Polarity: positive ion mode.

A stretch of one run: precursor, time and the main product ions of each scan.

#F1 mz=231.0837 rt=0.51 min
160.0611:6 161.0241:5 162.0519:6 163.1056:5 172.9921:5 184.1302:4 195.0627:5 202.9992:4 212.1214:5 231.0831:100

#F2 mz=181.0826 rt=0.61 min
88.9522:8 137.0576:14 140.9985:12 145.0349:12 150.0475:8 158.0508:11 159.9669:10 162.0262:9 172.0468:9 181.0835:100

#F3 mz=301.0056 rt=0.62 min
108.0701:7 128.1054:5 185.0826:18 186.0889:35 219.0474:7 220.0476:6 221.0579:100 222.0603:10 223.0592:16 299.1546:5

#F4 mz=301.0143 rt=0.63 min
108.0685:4 185.0827:15 186.0874:35 204.0299:9 209.0239:4 221.0568:100 222.0612:17 223.0518:12 299.1531:6 301.0109:7

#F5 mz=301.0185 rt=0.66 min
185.0828:26 186.0904:58 204.0288:6 205.0357:6 219.0408:9 221.0582:100 222.0613:26 223.0548:31 247.0081:6 301.0186:17

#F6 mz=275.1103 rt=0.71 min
141.0891:9 159.0683:9 179.0735:9 185.0758:9 202.0337:9 203.0945:9 217.0901:9 234.9465:9 259.1158:27 275.1118:100

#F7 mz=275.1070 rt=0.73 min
137.0679:56 151.0735:49 174.0968:60 221.0721:81 227.0541:61 233.0071:46 235.0101:42 239.0912:46 255.0546:44 259.1135:100

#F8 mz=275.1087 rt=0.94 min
120.0805:9 137.0961:7 143.1050:9 153.0592:10 190.0679:12 203.1077:8 217.0169:9 238.0574:9 259.1169:9 275.1099:100

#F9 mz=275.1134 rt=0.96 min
93.0704:95 116.9935:62 127.0455:86 153.0925:100 161.0463:70 183.0846:62 217.0964:68 230.0396:62 234.8855:68 238.1795:70

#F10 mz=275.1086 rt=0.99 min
119.0037:7 133.0988:16 137.0555:8 183.0645:11 191.1556:8 213.0045:6 223.1005:10 231.1334:7 256.9628:6 275.1103:100

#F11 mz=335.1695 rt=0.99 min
109.1160:6 163.0815:6 225.0105:7 234.0867:9 245.0983:8 254.0767:6 256.0093:7 273.0448:6 333.1998:7 335.1683:100

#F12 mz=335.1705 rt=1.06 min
89.0632:10 177.0586:9 179.0662:9 194.0130:10 203.0510:9 249.7253:10 317.1263:13 333.1180:9 333.1500:16 335.1678:100

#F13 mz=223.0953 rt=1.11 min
84.9629:4 123.0626:5 137.0565:5 139.0411:4 167.0678:4 169.1100:5 180.9473:4 182.0441:5 187.0918:4 223.0941:100

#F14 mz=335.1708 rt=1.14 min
135.0369:8 137.0215:7 158.9126:9 199.0710:9 202.9955:10 241.0883:10 261.0563:7 263.0793:8 317.1285:13 335.1678:100

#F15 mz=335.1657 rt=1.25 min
135.0824:7 181.0788:5 217.0819:5 223.0940:11 258.0612:6 275.0772:5 303.1252:5 315.1465:6 333.1166:5 335.1667:100

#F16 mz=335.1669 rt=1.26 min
126.0908:7 167.0973:5 184.0000:5 195.1218:6 273.0634:6 294.0234:8 299.1403:6 301.9892:6 307.9920:6 335.1691:100

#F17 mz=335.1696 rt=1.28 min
130.9948:5 152.0994:5 155.1102:7 165.0688:5 177.0567:7 205.0333:6 212.1947:5 217.0376:5 333.1372:5 335.1672:100

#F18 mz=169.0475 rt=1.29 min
87.0448:8 89.0607:9 96.0506:10 100.9883:7 109.0662:14 123.0399:7 141.0530:11 160.0559:8 165.0101:8 169.0503:100

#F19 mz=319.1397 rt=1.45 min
89.0589:26 191.0631:31 219.0651:30 227.0733:31 253.0677:28 261.1288:40 262.9633:23 277.1058:23 303.1435:100 317.1016:26

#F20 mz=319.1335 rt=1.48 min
161.0670:13 189.0414:8 194.0483:9 226.0629:10 241.1503:11 256.0446:11 303.1417:29 317.1632:7 317.2265:12 319.1376:100

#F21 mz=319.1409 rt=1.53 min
102.0931:57 231.0459:54 246.9952:54 262.1405:100 265.1040:70 283.0795:59 295.9343:59 303.1465:70 317.1306:78 317.2111:89

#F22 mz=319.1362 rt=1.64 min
123.0431:6 153.0551:8 163.0394:10 192.0926:6 199.0672:6 237.0515:6 254.0322:5 261.1342:14 303.1440:17 319.1394:100

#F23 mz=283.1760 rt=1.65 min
89.0593:100 133.0875:76 134.0885:8 139.0172:8 177.1116:10 178.1164:16 183.1015:10 195.1251:12 221.1448:6 227.1420:7

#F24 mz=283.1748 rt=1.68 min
89.0598:71 107.0730:7 133.0867:100 147.0821:7 177.1097:20 178.1168:12 187.0341:6 195.1541:9 236.1288:6 283.1723:82

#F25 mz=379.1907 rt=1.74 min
124.9921:9 133.0610:10 134.0737:9 164.1569:9 236.1162:10 273.0108:11 297.1092:12 321.1682:9 329.1267:11 379.1922:100

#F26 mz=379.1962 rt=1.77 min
181.1258:4 183.0563:4 211.0682:5 235.1028:4 247.0501:5 277.0788:5 286.0873:6 341.0414:6 363.1748:6 379.1955:100

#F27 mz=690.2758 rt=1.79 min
176.0084:6 211.0738:25 285.0674:6 285.1169:18 344.1504:100 345.1457:12 380.1357:6 414.9833:7 504.6113:8 557.0754:6

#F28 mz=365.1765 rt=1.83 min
167.0723:11 189.0049:7 227.0781:7 309.0844:7 319.1011:9 346.1023:7 347.1689:30 348.1706:7 363.1611:11 365.1761:100

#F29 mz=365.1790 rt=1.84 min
185.0755:6 272.0760:4 329.0953:5 347.1684:48 348.0764:5 348.1582:5 349.1689:5 363.1703:5 363.2145:8 365.1775:100

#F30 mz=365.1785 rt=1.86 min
167.0731:16 189.1085:6 227.0616:6 283.0204:6 340.0195:6 347.1651:33 347.2031:9 363.1054:8 363.1624:13 365.1790:100

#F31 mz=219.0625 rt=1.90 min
97.0256:11 98.9760:8 157.1573:13 164.0597:10 172.0430:8 178.0134:10 196.0702:10 204.0614:9 207.0820:8 219.0654:100

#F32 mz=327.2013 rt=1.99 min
89.0582:56 133.0853:100 177.1137:34 178.1134:7 181.0535:5 221.1388:7 250.0998:6 251.0688:8 325.1581:7 327.2029:66

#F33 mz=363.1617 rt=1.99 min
112.0751:4 167.0685:27 199.0761:7 279.0991:4 284.9971:4 305.1518:9 319.1202:4 319.1465:7 347.1677:19 363.1625:100

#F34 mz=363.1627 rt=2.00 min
129.0383:3 167.0666:5 168.0705:4 193.0523:4 209.1564:3 241.0847:4 305.1555:18 347.1612:4 361.1637:4 363.1622:100

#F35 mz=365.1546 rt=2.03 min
151.0934:3 231.1559:3 233.0815:4 272.0918:3 282.0766:3 305.1569:13 318.1757:3 347.1689:6 363.1619:100 365.1569:99

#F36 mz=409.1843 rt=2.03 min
95.0473:9 108.0636:9 179.0440:10 233.0669:32 251.0810:9 307.1123:10 349.0651:9 365.1444:72 366.1533:12 409.1850:100

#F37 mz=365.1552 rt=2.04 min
193.0845:4 217.1006:4 233.0638:5 276.0931:5 281.1342:5 305.1569:28 336.4166:5 347.1666:10 363.1070:5 363.1622:100

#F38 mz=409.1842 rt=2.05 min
145.0162:9 189.0431:6 239.0803:7 251.0891:8 277.1003:6 349.2038:6 365.1500:29 366.1673:6 391.1920:6 409.1823:100

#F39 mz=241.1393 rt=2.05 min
90.0616:8 98.0686:5 147.0408:6 147.0659:13 181.1197:6 205.0854:6 223.0634:7 225.0517:6 237.0881:7 241.1423:100

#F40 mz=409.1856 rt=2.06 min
179.0730:7 209.0776:7 254.0365:8 285.0163:8 338.9948:6 365.1472:41 391.1454:6 391.1943:13 407.1863:8 409.1830:100

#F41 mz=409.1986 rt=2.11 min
118.0840:3 227.9939:3 237.1037:4 241.1323:3 251.1308:4 289.1431:3 391.1920:27 392.1961:7 407.1895:11 409.2012:100

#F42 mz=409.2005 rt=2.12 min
177.0877:3 181.0874:4 283.0385:3 308.0768:2 388.2285:2 391.1930:19 393.1853:2 393.2240:3 407.1916:11 409.2028:100

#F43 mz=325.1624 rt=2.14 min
178.0962:9 179.0817:10 183.0807:15 188.0807:9 200.0787:14 211.0734:25 265.0856:11 279.1027:11 291.1090:11 325.1607:100

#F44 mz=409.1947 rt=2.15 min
75.0432:4 183.0700:4 190.0536:4 218.0754:4 275.0649:4 307.0973:4 366.1306:4 391.1904:31 407.1890:22 409.1968:100

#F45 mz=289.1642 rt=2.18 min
159.0870:7 181.0571:6 185.0799:7 194.0141:6 199.1116:8 225.0581:10 233.0646:7 234.0960:9 243.0711:7 289.1620:100

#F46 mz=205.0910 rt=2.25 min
126.0406:2 131.0837:2 139.0489:7 148.0547:4 152.0608:2 161.0645:7 179.0649:3 183.0748:14 189.0392:3 205.0907:100

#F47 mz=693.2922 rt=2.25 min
211.0754:100 212.0742:16 251.1093:31 253.0871:23 275.1103:19 293.1138:35 311.1284:83 312.1286:16 347.1506:97 348.1500:19

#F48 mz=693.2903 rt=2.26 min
211.0739:100 225.0901:22 251.1070:15 253.0880:23 293.1198:25 294.1206:11 311.1291:70 312.1321:26 347.1483:69 348.1508:22

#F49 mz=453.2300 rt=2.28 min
183.0440:3 215.0437:4 225.1091:8 269.1016:5 320.1422:3 412.2443:4 435.2218:35 436.2176:9 451.2188:21 453.2296:100

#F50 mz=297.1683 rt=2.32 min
199.0697:4 201.0854:5 213.0529:6 218.0525:4 222.9912:4 223.0753:5 244.0946:4 254.0615:4 283.0871:4 297.1673:100

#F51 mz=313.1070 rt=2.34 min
165.0689:29 183.0780:17 211.0755:100 225.0875:32 234.1002:16 235.0734:28 236.0776:14 251.0714:24 295.1016:21 313.1031:56

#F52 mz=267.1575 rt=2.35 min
123.0827:4 144.0580:2 151.1050:5 209.0857:2 220.1469:4 221.1214:3 230.0575:2 249.1136:5 249.1492:4 267.1565:100

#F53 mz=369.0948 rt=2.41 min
87.0421:8 193.0148:8 211.0753:10 215.0592:7 237.0969:7 367.0706:7 367.1134:12 367.1706:12 367.2143:20 369.0912:100

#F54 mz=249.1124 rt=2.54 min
129.0684:11 159.0812:9 160.0835:7 161.0944:5 170.0721:6 187.0677:7 192.0406:5 204.0773:10 216.0386:9 249.1132:100

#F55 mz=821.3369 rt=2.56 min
181.0491:13 211.0749:49 225.0892:22 279.1372:100 280.1400:24 297.1499:53 309.1121:17 315.1588:80 316.1578:17 345.1344:44

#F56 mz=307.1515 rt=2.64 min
196.0849:7 211.0810:18 223.0765:9 225.0864:10 243.0917:6 249.0927:11 261.0945:8 291.1153:10 305.1373:12 307.1491:100

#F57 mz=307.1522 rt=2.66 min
125.0920:49 175.0771:62 187.0958:54 211.0717:76 222.0614:49 225.0891:100 235.0592:50 247.0574:50 263.1239:69 305.1345:56

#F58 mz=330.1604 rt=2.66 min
165.1283:11 223.0785:13 243.0708:10 253.0877:10 285.1041:11 286.1238:11 287.1279:25 311.1203:15 315.0704:10 330.1618:100

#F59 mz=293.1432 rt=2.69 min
183.0782:10 207.0801:7 211.0729:21 249.1089:6 253.0855:26 259.1094:6 271.1307:18 277.0948:10 277.1227:10 293.1444:100

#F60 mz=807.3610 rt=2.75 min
211.0746:31 237.0909:17 277.1217:18 279.1375:82 280.1413:16 295.1343:14 297.1477:100 298.1536:24 313.1443:17 315.1597:53
